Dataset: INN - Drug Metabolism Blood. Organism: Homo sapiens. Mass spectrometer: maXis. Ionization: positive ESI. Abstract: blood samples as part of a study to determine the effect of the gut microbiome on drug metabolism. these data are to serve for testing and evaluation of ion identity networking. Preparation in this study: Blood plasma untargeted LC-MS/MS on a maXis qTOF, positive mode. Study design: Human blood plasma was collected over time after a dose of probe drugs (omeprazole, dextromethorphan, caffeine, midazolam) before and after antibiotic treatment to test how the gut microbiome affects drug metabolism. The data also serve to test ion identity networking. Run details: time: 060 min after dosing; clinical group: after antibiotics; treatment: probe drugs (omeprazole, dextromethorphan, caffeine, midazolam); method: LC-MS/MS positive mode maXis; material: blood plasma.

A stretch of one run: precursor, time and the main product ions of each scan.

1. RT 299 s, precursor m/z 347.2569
347.253 : 1000
345.183 : 113
334.889 : 78
331.274 : 127
323.946 : 86
302.021 : 73
289.073 : 54
279.161 : 49
269.231 : 86
267.091 : 65
248.213 : 73
191.146 : 137
175.954 : 51
174.048 : 124
160.978 : 89
159.119 : 121

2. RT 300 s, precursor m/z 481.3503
481.349 : 1000
479.364 : 204
479.345 : 206
478.353 : 87
465.364 : 66
462.369 : 66
453.157 : 66
431.351 : 93
424.344 : 68
423.349 : 155
405.357 : 144
401.341 : 109
363.336 : 109
341.177 : 80
339.249 : 297
277.224 : 82
215.177 : 68
215.149 : 76
191.098 : 87
161.128 : 74
151.110 : 66
149.121 : 70

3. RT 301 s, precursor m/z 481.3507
481.348 : 1000
479.372 : 279
479.345 : 182
447.348 : 59
433.164 : 63
423.353 : 90
396.021 : 51
339.248 : 214
321.266 : 51
321.238 : 95
319.220 : 49
303.224 : 57
291.231 : 57
249.253 : 56
231.096 : 75
228.240 : 81
221.152 : 51
203.147 : 57
183.061 : 70
175.094 : 49
155.106 : 56
133.086 : 51

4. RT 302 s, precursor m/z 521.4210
521.429 : 916
519.365 : 403
503.367 : 138
500.255 : 131
487.378 : 174
487.328 : 156
485.366 : 213
478.419 : 131
433.373 : 126
365.300 : 133
348.297 : 292
347.295 : 1000
329.283 : 149
311.278 : 154
297.247 : 154
279.228 : 133
209.081 : 159
207.174 : 223
123.121 : 159
111.113 : 161
109.103 : 169
85.064 : 118

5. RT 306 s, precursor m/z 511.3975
509.381 : 1000
508.364 : 84
494.397 : 78
493.393 : 272
491.370 : 49
475.383 : 119
473.372 : 62
471.221 : 79
458.376 : 73
377.299 : 70
353.306 : 86
346.285 : 47
339.247 : 78
335.293 : 46
236.205 : 46
228.129 : 75
227.124 : 89
224.165 : 52
215.137 : 45
189.163 : 64
143.072 : 44
134.105 : 50

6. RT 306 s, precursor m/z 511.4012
511.397 : 100
509.382 : 1000
508.354 : 157
494.391 : 212
493.391 : 403
477.390 : 66
475.385 : 144
473.358 : 118
458.372 : 68
447.383 : 96
349.307 : 140
345.280 : 79
343.261 : 86
339.251 : 79
335.294 : 110
316.286 : 70
290.190 : 69
251.204 : 94
227.124 : 103
171.121 : 69
163.148 : 78
109.101 : 107

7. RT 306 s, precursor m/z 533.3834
533.381 : 1000
531.370 : 626
519.411 : 148
518.383 : 83
516.411 : 79
499.347 : 81
481.359 : 75
479.342 : 110
459.221 : 87
453.324 : 71
355.206 : 79
343.222 : 121
339.212 : 85
338.229 : 73
337.242 : 71
289.268 : 85
251.150 : 75
245.150 : 71
242.204 : 73
233.175 : 73
162.121 : 71
161.128 : 83

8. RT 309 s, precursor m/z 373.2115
373.212 : 1000
371.184 : 39
357.284 : 87
355.132 : 43
337.330 : 51
326.352 : 67
302.897 : 65
269.248 : 75
258.071 : 53
248.904 : 60
238.089 : 53
226.976 : 72
189.879 : 67
177.125 : 82
132.122 : 51

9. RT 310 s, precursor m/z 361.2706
361.269 : 1000
359.282 : 64
342.245 : 39
305.244 : 47
295.147 : 58
268.298 : 47
265.087 : 56
245.166 : 73
233.186 : 55
207.176 : 53
194.181 : 103
172.993 : 77
159.117 : 43
158.035 : 32
141.051 : 36
111.118 : 64

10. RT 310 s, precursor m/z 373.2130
373.212 : 1000
331.317 : 104
312.150 : 75
291.124 : 96
286.321 : 77
285.006 : 125
203.020 : 101
196.976 : 83
167.149 : 83
109.099 : 93
95.086 : 115
80.947 : 149

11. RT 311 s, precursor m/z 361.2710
361.270 : 1000
359.288 : 125
359.199 : 94
327.260 : 104
295.105 : 70
293.060 : 73
289.243 : 47
247.201 : 55
193.187 : 104
184.890 : 70
174.987 : 89
168.992 : 57
148.004 : 65
132.959 : 128
119.084 : 73
107.965 : 78

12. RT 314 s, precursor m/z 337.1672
337.168 : 1000
335.195 : 77
335.159 : 177
247.097 : 81
241.034 : 79
239.067 : 182
239.027 : 83
226.051 : 113
225.041 : 133
211.028 : 150
203.020 : 143
201.000 : 111
199.029 : 102
199.000 : 177
197.012 : 109
189.008 : 195
187.006 : 81
179.035 : 169
174.992 : 77
173.028 : 75
170.994 : 90
153.021 : 85

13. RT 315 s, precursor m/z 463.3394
463.339 : 1000
461.355 : 97
461.322 : 76
448.344 : 28
403.354 : 29
389.332 : 41
325.211 : 32
321.233 : 27
305.218 : 27
303.232 : 144
275.202 : 42
274.189 : 28
255.121 : 26
248.169 : 29
247.168 : 270
240.161 : 39
239.166 : 178
211.130 : 86
184.101 : 66
183.099 : 704
181.079 : 27
107.084 : 26

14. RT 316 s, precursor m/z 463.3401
463.341 : 1000
461.362 : 103
461.323 : 110
447.358 : 33
429.335 : 32
413.346 : 52
304.230 : 37
303.227 : 105
293.203 : 36
276.200 : 33
275.197 : 31
273.182 : 33
248.171 : 52
247.168 : 166
245.151 : 32
240.163 : 48
239.159 : 174
211.126 : 43
209.114 : 68
206.038 : 32
184.103 : 55
183.099 : 616

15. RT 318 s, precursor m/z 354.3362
337.319 : 273
336.326 : 568
331.303 : 592
320.303 : 343
319.299 : 1000
313.295 : 350
309.314 : 237
301.285 : 331
228.186 : 233
212.201 : 647
175.146 : 237
153.162 : 261
151.150 : 278
147.116 : 223
139.108 : 314
123.117 : 309
111.117 : 729
111.083 : 225
109.099 : 324
97.100 : 698
95.085 : 477
83.085 : 484

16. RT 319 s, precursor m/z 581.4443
579.406 : 1000
563.447 : 721
563.355 : 538
561.487 : 750
561.407 : 356
561.293 : 375
541.376 : 356
436.343 : 346
434.333 : 509
417.304 : 413
405.384 : 356
357.019 : 317
322.214 : 384
305.172 : 509
301.146 : 500
287.075 : 365
283.087 : 384
281.231 : 346
279.207 : 423
273.040 : 384
250.116 : 336
242.834 : 413

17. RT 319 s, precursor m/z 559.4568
557.459 : 168
557.380 : 1000
463.348 : 203
362.314 : 160
362.231 : 215
361.231 : 313
355.134 : 152
339.249 : 387
338.253 : 234
337.241 : 879
299.256 : 496
287.157 : 230
281.172 : 610
261.143 : 242
225.183 : 700
207.172 : 356
197.190 : 574
190.900 : 152
161.097 : 156
155.109 : 156
151.100 : 176
115.073 : 184

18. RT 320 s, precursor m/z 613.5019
611.417 : 262
576.483 : 317
576.331 : 246
335.222 : 219
317.202 : 235
300.258 : 323
299.260 : 618
297.242 : 896
295.223 : 388
281.248 : 1000
280.237 : 279
279.231 : 710
277.214 : 634
264.243 : 219
245.229 : 514
237.072 : 219
208.176 : 235
180.103 : 229
165.125 : 240
127.112 : 437
123.120 : 366
99.079 : 421

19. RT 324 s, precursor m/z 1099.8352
634.475 : 30
633.473 : 75
631.454 : 24
583.399 : 22
564.423 : 48
563.423 : 155
562.418 : 383
561.412 : 1000
560.402 : 21
559.392 : 72

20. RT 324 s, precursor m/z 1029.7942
587.552 : 34
565.381 : 21
564.442 : 39
563.423 : 150
563.361 : 30
562.416 : 383
561.413 : 1000
560.403 : 42
559.403 : 28
558.388 : 25
492.375 : 74
491.376 : 281
489.356 : 69

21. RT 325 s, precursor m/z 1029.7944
565.383 : 31
564.432 : 35
563.424 : 172
562.414 : 296
561.413 : 1000
560.397 : 21
559.401 : 64
493.377 : 20
492.375 : 39
491.372 : 219
489.353 : 27

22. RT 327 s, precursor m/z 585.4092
585.407 : 942
583.383 : 54
568.468 : 45
567.399 : 61
547.445 : 59
496.416 : 74
400.336 : 44
363.241 : 38
362.233 : 105
361.231 : 1000
355.171 : 44
339.244 : 55
338.062 : 46
337.231 : 106
336.239 : 39
327.227 : 54
299.140 : 190
291.209 : 50
269.212 : 44
263.240 : 41
181.027 : 36
134.102 : 42

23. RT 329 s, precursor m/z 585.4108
585.411 : 948
583.392 : 59
363.239 : 37
362.236 : 178
361.233 : 1000
339.253 : 44
337.231 : 25
303.159 : 24
299.139 : 22
269.146 : 23

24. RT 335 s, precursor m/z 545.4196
545.413 : 1000
543.403 : 412
531.445 : 76
507.434 : 147
506.420 : 70
499.283 : 55
488.399 : 55
393.300 : 60
372.305 : 53
348.286 : 87
300.267 : 66
297.289 : 53
281.249 : 256
263.243 : 152
247.166 : 59
245.226 : 86
211.172 : 62
196.174 : 53
161.127 : 58
149.128 : 65
125.095 : 73
87.040 : 60

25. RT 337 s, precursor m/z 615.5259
613.444 : 1000
600.465 : 171
583.384 : 86
576.483 : 89
473.355 : 118
445.370 : 87
361.227 : 107
339.248 : 471
338.238 : 182
337.233 : 838
336.216 : 78
335.219 : 499
299.258 : 439
297.242 : 137
296.234 : 355
295.222 : 205
281.245 : 246
277.218 : 118
262.151 : 89
249.219 : 105
165.162 : 116
155.104 : 121

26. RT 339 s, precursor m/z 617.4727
617.474 : 1000
615.461 : 847
614.441 : 60
575.464 : 20
558.013 : 28
539.998 : 59
477.977 : 21
351.963 : 20
340.253 : 24
339.251 : 46
338.231 : 33
337.236 : 107
335.224 : 43
299.257 : 102
287.948 : 25
282.251 : 23
281.247 : 52
263.237 : 31
245.224 : 27
121.101 : 22
111.118 : 28
97.102 : 22

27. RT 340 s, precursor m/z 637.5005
637.502 : 1000
635.485 : 241
634.472 : 149
634.335 : 22
624.842 : 23
617.496 : 22
608.366 : 21
604.336 : 12
603.511 : 19
590.356 : 16
578.354 : 19
572.354 : 17
517.335 : 13
485.393 : 15
449.391 : 15
437.192 : 12
431.216 : 14
359.207 : 12
355.246 : 36
352.310 : 14
311.306 : 14
164.923 : 14

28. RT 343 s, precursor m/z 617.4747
617.476 : 1000
615.460 : 440
614.445 : 23
558.022 : 23
540.008 : 39
477.988 : 11
455.983 : 10
413.976 : 12
393.979 : 13
339.249 : 21
338.237 : 10
337.233 : 53
290.925 : 11

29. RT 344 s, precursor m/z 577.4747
577.478 : 1000
575.463 : 389
561.480 : 283
560.477 : 403
559.474 : 922
558.454 : 221
557.461 : 442
436.352 : 208
421.366 : 199
391.373 : 243
375.367 : 157
279.230 : 502
263.234 : 190
261.231 : 181
203.175 : 148
203.127 : 221
187.149 : 177
161.129 : 321
149.132 : 159
135.116 : 159
121.101 : 352
81.066 : 224

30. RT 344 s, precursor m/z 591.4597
591.460 : 1000
589.439 : 59
578.488 : 89
577.484 : 453
575.472 : 64
560.478 : 45
559.470 : 394
557.458 : 48
463.376 : 41
435.345 : 161
405.372 : 84
403.356 : 61
391.356 : 192
375.363 : 105
339.250 : 170
311.219 : 45
295.223 : 39
279.232 : 117
277.217 : 68
203.128 : 135
169.122 : 90
139.111 : 52

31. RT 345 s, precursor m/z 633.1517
633.147 : 1000
631.454 : 139
631.372 : 56
630.464 : 48
629.236 : 39
617.483 : 43
616.461 : 47
615.465 : 65
598.327 : 39
431.099 : 43
373.102 : 67
353.226 : 54
343.093 : 73
337.173 : 50
335.200 : 36
331.109 : 47
327.100 : 53
298.079 : 36
265.192 : 37
225.061 : 47
224.063 : 43
223.056 : 57

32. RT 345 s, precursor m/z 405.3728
405.377 : 1000
403.351 : 129
403.314 : 62
403.262 : 53
403.227 : 55
388.371 : 65
343.342 : 53
293.248 : 82
273.321 : 63
261.010 : 52
247.207 : 62
247.161 : 53
224.201 : 53
205.196 : 78
195.139 : 60
194.204 : 58
181.116 : 55
149.132 : 72
145.099 : 68
121.098 : 52
121.064 : 68
81.070 : 62

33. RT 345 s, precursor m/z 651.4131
651.412 : 1000
649.393 : 233
648.411 : 206
613.430 : 324
594.344 : 198
577.479 : 439
559.449 : 191
463.289 : 210
393.373 : 160
393.195 : 447
391.362 : 195
391.198 : 878
373.191 : 256
371.173 : 531
365.212 : 252
361.236 : 168
343.139 : 195
279.130 : 172
230.050 : 206
209.154 : 206
185.008 : 267
167.036 : 172

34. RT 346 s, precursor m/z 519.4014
519.401 : 853
517.386 : 174
505.420 : 26
503.408 : 55
469.396 : 41
459.373 : 32
377.271 : 39
373.304 : 25
303.228 : 190
300.255 : 24
293.207 : 108
257.169 : 23
240.165 : 60
239.161 : 1000
222.160 : 31
221.153 : 25
219.140 : 59
163.146 : 22
139.147 : 27
125.134 : 22
109.099 : 25
94.065 : 25

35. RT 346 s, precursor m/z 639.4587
639.458 : 1000
637.496 : 56
637.449 : 99
637.351 : 30
637.160 : 27
636.494 : 43
636.451 : 29
623.453 : 32
619.523 : 21
605.240 : 42
595.398 : 25
362.232 : 22
361.234 : 125
360.215 : 21
359.218 : 190
357.190 : 31
335.283 : 22
323.099 : 32
221.113 : 20
189.110 : 22
138.136 : 20
101.069 : 21

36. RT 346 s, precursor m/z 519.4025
519.402 : 579
517.434 : 45
517.383 : 222
505.418 : 57
487.416 : 39
469.419 : 61
447.349 : 28
377.257 : 103
321.241 : 46
303.285 : 31
303.233 : 239
294.223 : 42
293.203 : 44
276.027 : 33
275.201 : 50
267.237 : 28
263.207 : 28
240.165 : 75
239.161 : 1000
185.015 : 28
179.181 : 32
177.164 : 28

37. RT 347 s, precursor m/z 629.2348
629.237 : 493
627.453 : 126
589.723 : 68
393.194 : 65
392.202 : 84
373.170 : 61
373.077 : 70
371.105 : 63
359.027 : 60
344.100 : 102
343.101 : 351
337.167 : 75
333.101 : 58
332.106 : 249
331.102 : 1000
297.241 : 60
295.226 : 60
279.230 : 82
239.160 : 58
190.006 : 74
189.038 : 70
177.027 : 56

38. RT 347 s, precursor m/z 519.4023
519.401 : 1000
517.385 : 114
469.408 : 25
450.828 : 20
377.267 : 24
304.228 : 34
303.229 : 254
240.163 : 130
239.162 : 949
237.145 : 44
111.115 : 23

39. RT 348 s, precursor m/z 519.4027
519.404 : 996
517.385 : 100
505.433 : 58
503.405 : 31
469.400 : 20
459.432 : 29
304.239 : 28
303.231 : 113
241.169 : 21
240.169 : 115
239.161 : 1000
205.160 : 34
97.098 : 25

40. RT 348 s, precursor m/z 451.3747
451.377 : 1000
449.363 : 37
449.203 : 51
435.401 : 23
435.362 : 25
433.402 : 32
431.400 : 29
413.259 : 20
405.367 : 115
393.223 : 40
365.271 : 22
291.234 : 30
290.701 : 35
199.170 : 29
181.165 : 32
181.132 : 39
173.130 : 36
149.132 : 31
139.080 : 25

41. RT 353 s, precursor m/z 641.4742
641.469 : 893
639.457 : 721
638.475 : 70
638.432 : 64
625.458 : 78
623.470 : 66
587.460 : 47
541.299 : 46
502.389 : 47
396.158 : 51
365.280 : 72
365.066 : 57
364.164 : 52
362.231 : 135
361.231 : 1000
360.219 : 77
359.228 : 86
325.159 : 47
283.265 : 58
223.168 : 64
152.996 : 54
81.070 : 81

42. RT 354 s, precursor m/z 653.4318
653.425 : 492
651.408 : 151
412.107 : 48
395.224 : 47
395.188 : 56
393.192 : 313
392.199 : 245
391.201 : 1000
389.178 : 109
375.187 : 142
375.158 : 79
374.184 : 58
373.186 : 401
372.172 : 56
371.178 : 141
339.154 : 64
328.251 : 48
297.245 : 62
280.234 : 56
227.218 : 53
199.027 : 68
185.114 : 49

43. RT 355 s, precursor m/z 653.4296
653.428 : 428
651.414 : 130
577.488 : 57
559.470 : 41
405.370 : 58
394.200 : 117
393.196 : 448
392.199 : 219
391.199 : 1000
389.181 : 83
375.184 : 122
374.208 : 41
373.186 : 219
371.167 : 99
338.344 : 51
299.260 : 63
285.100 : 40
281.251 : 123
263.239 : 36
201.042 : 44
173.011 : 48
167.039 : 47

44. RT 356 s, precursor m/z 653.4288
653.431 : 331
651.412 : 126
650.429 : 52
577.485 : 47
405.374 : 52
395.197 : 41
393.194 : 282
392.199 : 285
391.198 : 1000
389.182 : 88
388.201 : 44
377.197 : 62
375.189 : 165
374.189 : 123
373.186 : 397
371.167 : 65
338.343 : 97
317.275 : 52
299.265 : 114
281.249 : 57
201.041 : 54
189.004 : 37

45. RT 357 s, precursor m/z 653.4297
653.430 : 403
651.412 : 66
650.427 : 33
394.197 : 102
393.196 : 268
392.201 : 226
391.198 : 1000
389.176 : 91
375.184 : 99
373.183 : 228
371.167 : 72
353.157 : 39
303.091 : 53
301.093 : 35
299.256 : 144
279.235 : 47
264.034 : 31
263.234 : 63
232.040 : 34
201.046 : 34
185.010 : 46
170.996 : 31

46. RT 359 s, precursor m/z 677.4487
675.408 : 51
663.453 : 32
643.479 : 167
643.429 : 39
642.478 : 568
641.470 : 1000
640.472 : 59
639.452 : 108
619.494 : 36
619.444 : 46
601.708 : 32
486.308 : 34
397.160 : 32
395.148 : 44
388.160 : 31
362.245 : 80
361.234 : 459
360.215 : 49
359.220 : 47
343.220 : 43
290.948 : 30
277.065 : 32

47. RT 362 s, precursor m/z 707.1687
707.170 : 1000
675.397 : 29
667.451 : 43
647.434 : 35
646.454 : 26
643.487 : 31
449.120 : 54
411.169 : 28
393.454 : 26
374.098 : 40
373.096 : 108
372.106 : 39
371.100 : 36
361.229 : 57
361.039 : 26
360.027 : 44
357.053 : 26
356.073 : 33
299.066 : 34
225.056 : 25
223.064 : 61
150.094 : 26

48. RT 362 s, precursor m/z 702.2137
664.453 : 386
663.454 : 925
643.430 : 292
446.126 : 263
445.115 : 327
431.080 : 151
430.089 : 254
429.092 : 362
372.098 : 228
371.104 : 563
360.018 : 138
359.029 : 211
356.069 : 303
355.071 : 1000
342.017 : 154
341.014 : 285
299.063 : 454
297.086 : 316
285.008 : 243
281.048 : 294
267.001 : 191
223.064 : 404

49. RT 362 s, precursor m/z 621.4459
619.491 : 1000
618.482 : 29
540.007 : 41
340.255 : 32
339.250 : 189

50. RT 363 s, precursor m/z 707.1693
707.170 : 1000
705.424 : 17
646.415 : 23
448.121 : 30
447.116 : 20
431.084 : 22
430.093 : 18
395.171 : 17
374.086 : 20
373.098 : 64
371.101 : 20
359.029 : 25
357.067 : 29
356.075 : 21
355.067 : 18
297.083 : 26
285.008 : 22
283.054 : 25
227.055 : 22
223.064 : 48
114.064 : 17
80.944 : 18

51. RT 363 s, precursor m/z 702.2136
664.462 : 371
663.454 : 775
643.430 : 196
447.128 : 143
445.119 : 382
431.086 : 152
429.087 : 430
372.101 : 146
371.107 : 558
359.029 : 269
356.066 : 327
355.070 : 1000
342.020 : 159
341.012 : 124
299.061 : 289
298.089 : 166
297.079 : 197
281.052 : 135
225.063 : 122
224.067 : 208
223.063 : 252
167.044 : 146

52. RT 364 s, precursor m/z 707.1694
707.168 : 1000
705.449 : 29
703.519 : 27
647.567 : 52
643.424 : 55
641.475 : 53
448.134 : 37
447.126 : 29
445.309 : 27
432.085 : 68
431.076 : 30
393.151 : 42
374.089 : 26
373.100 : 45
371.100 : 30
361.226 : 55
357.072 : 36
356.069 : 35
355.072 : 28
297.083 : 67
273.190 : 30
223.065 : 58

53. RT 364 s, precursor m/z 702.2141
665.464 : 142
664.456 : 298
663.452 : 1000
641.469 : 131
519.137 : 127
447.118 : 198
446.115 : 194
445.117 : 425
431.086 : 146
429.090 : 465
373.107 : 290
372.105 : 125
371.106 : 438
360.027 : 179
359.029 : 240
356.069 : 229
355.070 : 704
299.058 : 254
297.081 : 135
285.008 : 150
281.050 : 142
223.064 : 485

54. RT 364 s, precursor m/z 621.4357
619.491 : 1000
558.019 : 23
541.013 : 25
540.004 : 106
477.987 : 36
340.253 : 61
339.250 : 274
337.231 : 22

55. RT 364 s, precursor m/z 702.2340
699.399 : 82
698.468 : 123
664.463 : 361
663.454 : 1000
645.455 : 110
643.434 : 88
642.480 : 91
641.459 : 145
559.518 : 108
446.116 : 80
445.118 : 143
432.087 : 83
429.087 : 165
372.104 : 156
371.099 : 443
361.230 : 87
359.220 : 158
356.074 : 215
355.070 : 218
317.277 : 77
300.059 : 78
297.078 : 198

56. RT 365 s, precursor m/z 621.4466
619.490 : 1000
618.471 : 24
558.016 : 44
540.009 : 75
477.990 : 33
413.979 : 30
340.254 : 72
339.250 : 360

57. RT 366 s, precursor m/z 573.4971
573.490 : 1000
571.434 : 114
559.472 : 675
555.459 : 133
541.455 : 166
531.498 : 196
523.464 : 135
477.402 : 120
401.864 : 111
391.354 : 187
327.261 : 148
305.249 : 135
264.850 : 108
214.156 : 175
213.160 : 108
196.122 : 111
189.162 : 105
155.106 : 105
141.089 : 169
135.115 : 105
127.073 : 120
83.021 : 120

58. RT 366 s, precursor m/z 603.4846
603.494 : 418
601.483 : 874
601.299 : 95
600.464 : 1000
583.456 : 150
582.510 : 75
582.466 : 99
568.484 : 85
568.396 : 99
564.490 : 82
543.489 : 136
514.462 : 102
427.050 : 112
420.773 : 82
337.165 : 92
299.151 : 71
280.197 : 75
247.857 : 109
221.067 : 75
211.024 : 75
209.006 : 116
200.859 : 129

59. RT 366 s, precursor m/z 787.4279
785.633 : 41
672.282 : 34
670.134 : 39
669.405 : 31
641.483 : 35
622.493 : 37
621.500 : 117
621.439 : 78
620.498 : 734
619.494 : 1000
618.564 : 39
617.472 : 87
603.231 : 46
599.124 : 31
559.509 : 34
558.307 : 32
447.371 : 29
393.151 : 41
353.814 : 30
339.251 : 358
321.237 : 29
298.061 : 38

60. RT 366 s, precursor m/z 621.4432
621.445 : 62
619.490 : 1000
619.418 : 24
618.488 : 31
541.007 : 23
540.003 : 75
477.984 : 28
475.998 : 25
455.987 : 21
340.252 : 48
339.251 : 260
331.951 : 26

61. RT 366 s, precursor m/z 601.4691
601.476 : 597
599.631 : 67
599.466 : 1000
598.609 : 48
598.456 : 48
580.497 : 93
564.391 : 48
391.384 : 45
300.258 : 69
299.251 : 76
282.260 : 56
281.255 : 94
264.241 : 132
263.237 : 159
255.037 : 53
246.229 : 68
221.217 : 45
189.002 : 44
179.143 : 86
171.102 : 45
139.111 : 116
131.087 : 45

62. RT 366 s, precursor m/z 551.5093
535.472 : 318
534.496 : 336
533.465 : 682
516.440 : 308
501.497 : 336
489.454 : 383
473.227 : 299
469.363 : 299
417.368 : 308
364.368 : 308
361.349 : 365
322.281 : 318
300.333 : 299
299.301 : 393
297.261 : 336
296.275 : 308
282.285 : 1000
268.916 : 318
265.220 : 374
263.238 : 299
208.919 : 318
121.061 : 374

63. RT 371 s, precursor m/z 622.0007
620.495 : 438
619.493 : 1000
558.017 : 75
541.010 : 34
540.004 : 248
477.986 : 86
475.992 : 60
457.977 : 35
455.986 : 47
415.970 : 48
393.977 : 41
340.254 : 54
339.250 : 349
331.952 : 71
290.924 : 28
289.942 : 32
274.930 : 28
267.943 : 33
